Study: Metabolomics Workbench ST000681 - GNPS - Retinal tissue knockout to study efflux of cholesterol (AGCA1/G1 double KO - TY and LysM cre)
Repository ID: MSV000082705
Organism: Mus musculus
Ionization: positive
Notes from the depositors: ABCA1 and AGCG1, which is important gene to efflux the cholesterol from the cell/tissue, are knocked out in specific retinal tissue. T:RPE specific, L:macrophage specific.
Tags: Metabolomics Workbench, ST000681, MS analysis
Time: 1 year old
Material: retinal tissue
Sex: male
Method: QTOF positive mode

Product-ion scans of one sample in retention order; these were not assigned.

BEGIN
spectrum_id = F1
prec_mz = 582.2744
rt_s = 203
Peak m/z,Abundance
223.050,6
279.118,7
284.297,10
385.331,39
403.339,11
453.124,6
509.185,19
565.247,100
582.272,13
END

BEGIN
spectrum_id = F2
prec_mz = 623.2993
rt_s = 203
Peak m/z,Abundance
59.062,17
223.052,6
279.114,6
385.332,19
403.343,7
453.123,9
509.185,28
565.246,100
582.275,14
623.301,56
END

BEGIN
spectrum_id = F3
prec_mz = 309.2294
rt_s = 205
Peak m/z,Abundance
59.051,52
101.059,4
127.076,9
127.090,14
143.120,27
143.156,100
170.124,5
176.018,22
196.059,23
229.120,12
229.141,19
229.162,6
261.105,20
261.119,72
261.251,20
END

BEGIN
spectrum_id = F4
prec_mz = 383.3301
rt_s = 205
Peak m/z,Abundance
143.152,6
155.107,5
167.083,4
177.050,4
229.146,36
261.105,6
261.147,6
301.136,44
301.167,5
309.225,5
323.155,6
341.090,22
341.163,11
341.237,9
341.270,29
341.305,4
359.252,8
383.332,100
END

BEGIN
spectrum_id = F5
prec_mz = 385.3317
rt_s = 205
Peak m/z,Abundance
59.063,4
229.146,12
301.142,34
341.095,19
341.239,12
341.268,16
341.326,5
368.273,7
383.241,6
383.329,100
385.329,73
END

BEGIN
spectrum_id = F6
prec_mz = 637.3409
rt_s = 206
Peak m/z,Abundance
353.193,5
371.318,8
385.332,5
425.324,100
478.388,42
END

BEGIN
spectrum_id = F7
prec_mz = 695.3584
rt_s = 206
Peak m/z,Abundance
425.324,8
581.251,11
637.312,100
654.333,17
695.368,25
END

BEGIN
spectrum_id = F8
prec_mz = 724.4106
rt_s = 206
Peak m/z,Abundance
425.327,5
580.538,5
581.244,9
637.308,100
654.329,20
695.360,40
END

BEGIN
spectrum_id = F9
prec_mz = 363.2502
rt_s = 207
Peak m/z,Abundance
149.024,16
301.140,100
363.250,14
END

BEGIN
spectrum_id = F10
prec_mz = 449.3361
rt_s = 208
Peak m/z,Abundance
59.064,100
385.334,20
403.346,10
413.268,64
429.242,13
449.335,44
END

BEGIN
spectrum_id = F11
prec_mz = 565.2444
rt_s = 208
Peak m/z,Abundance
385.334,28
403.340,17
413.267,100
429.242,22
429.386,6
449.338,83
449.400,5
565.243,6
END

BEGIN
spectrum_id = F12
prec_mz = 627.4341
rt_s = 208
Peak m/z,Abundance
59.065,9
223.051,4
301.141,9
385.334,21
403.345,12
413.265,100
429.240,13
429.301,6
449.343,75
509.177,6
565.241,14
565.320,5
565.338,4
627.432,14
END

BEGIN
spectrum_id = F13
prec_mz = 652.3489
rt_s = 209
Peak m/z,Abundance
88.115,11
301.146,10
385.334,30
391.280,7
403.340,20
413.267,100
413.313,5
425.320,6
429.241,13
429.255,9
449.342,92
509.189,7
565.246,13
627.414,12
627.445,36
627.503,5
627.527,6
652.353,15
END

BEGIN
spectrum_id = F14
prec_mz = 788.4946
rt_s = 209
Peak m/z,Abundance
59.064,16
385.336,43
403.348,25
413.266,96
429.250,17
449.335,100
509.181,12
509.206,10
565.224,9
565.257,14
565.398,9
627.420,17
627.455,30
652.287,9
652.316,20
652.355,25
652.412,8
788.491,45
END

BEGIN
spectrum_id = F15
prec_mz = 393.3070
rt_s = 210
Peak m/z,Abundance
57.073,7
71.088,7
113.133,4
149.023,99
150.027,100
151.027,83
167.035,10
168.038,14
169.039,10
177.114,5
207.093,4
280.163,5
281.165,13
341.304,8
359.309,7
376.327,6
376.346,4
381.300,44
END

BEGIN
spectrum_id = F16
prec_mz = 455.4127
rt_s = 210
Peak m/z,Abundance
59.061,5
149.023,82
150.026,82
151.029,54
167.034,13
168.038,10
169.041,12
280.159,5
281.170,14
341.313,9
359.316,5
376.329,10
381.295,27
381.323,6
393.296,100
393.337,7
414.267,22
414.288,5
END

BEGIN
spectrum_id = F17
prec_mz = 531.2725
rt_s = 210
Peak m/z,Abundance
119.086,100
133.065,19
307.116,8
381.296,9
393.295,26
397.202,6
411.178,4
414.271,14
458.377,5
475.288,6
492.407,12
531.275,54
END

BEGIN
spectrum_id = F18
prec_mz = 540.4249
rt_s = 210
Peak m/z,Abundance
119.086,12
133.065,17
165.090,8
191.108,20
211.096,7
235.152,9
253.109,18
271.121,10
393.299,25
397.206,10
411.183,7
414.278,18
455.329,7
492.401,12
523.394,19
531.273,100
531.413,7
540.426,39
END

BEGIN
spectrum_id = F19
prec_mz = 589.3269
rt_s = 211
Peak m/z,Abundance
59.063,49
191.107,5
253.101,4
271.118,11
301.139,100
381.299,4
393.306,7
397.195,5
492.399,7
523.388,9
523.410,10
531.272,34
540.433,20
579.294,9
579.364,6
579.403,12
579.534,7
589.328,84
END

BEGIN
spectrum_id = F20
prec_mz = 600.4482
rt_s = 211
Peak m/z,Abundance
191.104,5
271.114,5
301.142,55
327.186,6
393.288,5
425.322,4
475.295,9
492.407,4
523.405,7
531.276,31
540.384,5
540.431,21
579.298,10
579.383,6
579.457,4
589.328,100
589.444,8
600.442,27
END

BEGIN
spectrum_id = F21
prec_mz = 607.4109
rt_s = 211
Peak m/z,Abundance
59.065,7
301.143,64
327.183,8
393.300,6
411.172,6
425.337,9
453.355,11
523.395,15
531.278,29
540.435,18
579.294,9
579.364,8
579.383,7
579.533,13
589.329,100
600.361,6
600.420,7
600.455,45
END

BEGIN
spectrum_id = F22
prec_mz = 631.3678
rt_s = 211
Peak m/z,Abundance
271.119,9
301.142,54
327.178,7
327.190,9
425.333,8
523.408,15
531.277,34
579.297,17
579.369,8
579.523,7
589.326,100
589.405,8
600.460,38
600.503,19
607.339,10
607.396,22
607.426,14
607.530,7
END

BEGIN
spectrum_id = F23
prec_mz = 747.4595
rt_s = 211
Peak m/z,Abundance
301.143,58
393.319,7
425.331,7
523.390,10
531.273,32
540.437,21
579.367,9
589.327,100
589.368,8
600.421,7
600.453,47
607.375,30
607.409,23
607.435,16
618.294,8
631.368,29
631.453,9
747.466,7
END

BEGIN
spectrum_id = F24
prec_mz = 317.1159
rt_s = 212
Peak m/z,Abundance
179.110,26
218.108,7
235.168,100
256.953,6
274.979,5
275.050,7
317.116,68
END

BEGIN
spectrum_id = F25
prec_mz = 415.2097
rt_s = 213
Peak m/z,Abundance
59.064,12
119.086,48
135.083,9
235.168,30
292.981,10
301.142,11
317.117,36
317.190,8
341.305,11
341.362,8
342.096,11
359.157,8
359.206,52
359.304,6
359.373,100
380.317,6
398.339,10
415.211,25
END

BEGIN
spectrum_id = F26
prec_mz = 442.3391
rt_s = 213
Peak m/z,Abundance
59.052,11
174.151,8
175.134,15
283.266,12
317.112,9
359.205,24
359.373,37
393.336,13
399.338,12
399.354,8
407.258,11
415.219,9
415.272,100
415.355,8
416.271,22
416.309,8
416.375,68
425.312,57
END

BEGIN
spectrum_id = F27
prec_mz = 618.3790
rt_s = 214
Peak m/z,Abundance
88.114,10
175.135,9
327.286,7
359.194,10
359.372,17
375.325,11
381.327,9
393.341,10
399.342,20
407.259,8
415.272,52
416.253,7
416.281,9
416.370,38
425.308,51
425.374,13
442.335,100
618.375,45
END

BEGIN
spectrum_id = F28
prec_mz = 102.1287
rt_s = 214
Peak m/z,Abundance
60.047,100
60.084,36
102.129,87
END

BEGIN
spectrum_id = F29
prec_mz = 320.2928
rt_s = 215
Peak m/z,Abundance
135.121,6
149.022,19
163.076,4
163.149,5
239.133,6
275.275,13
293.171,4
293.192,12
293.286,8
310.174,6
310.224,7
310.310,100
320.291,19
END

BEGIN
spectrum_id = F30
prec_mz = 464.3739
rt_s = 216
Peak m/z,Abundance
74.098,44
165.095,7
181.028,9
279.091,13
293.196,13
310.308,44
320.293,14
323.333,6
332.296,6
340.355,9
341.094,24
358.368,100
366.226,13
366.264,44
366.319,6
366.343,8
447.287,27
447.314,21
END
